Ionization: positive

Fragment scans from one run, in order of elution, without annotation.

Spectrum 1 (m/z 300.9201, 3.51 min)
strong (>30%): 285.1982
medium (5-30%): 257.2029 286.2016
weak (<5%): 258.2060

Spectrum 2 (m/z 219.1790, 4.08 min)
strong (>30%): 203.1441 219.1764
medium (5-30%): 119.0859 121.1028 133.1013 161.1270 204.1492
weak (<5%): 105.0701 123.0813 162.1332 170.1095 173.0938 175.1487 187.1089 188.1226

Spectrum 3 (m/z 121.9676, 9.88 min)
strong (>30%): 107.0727
medium (5-30%): 106.0615 108.0747 121.9684
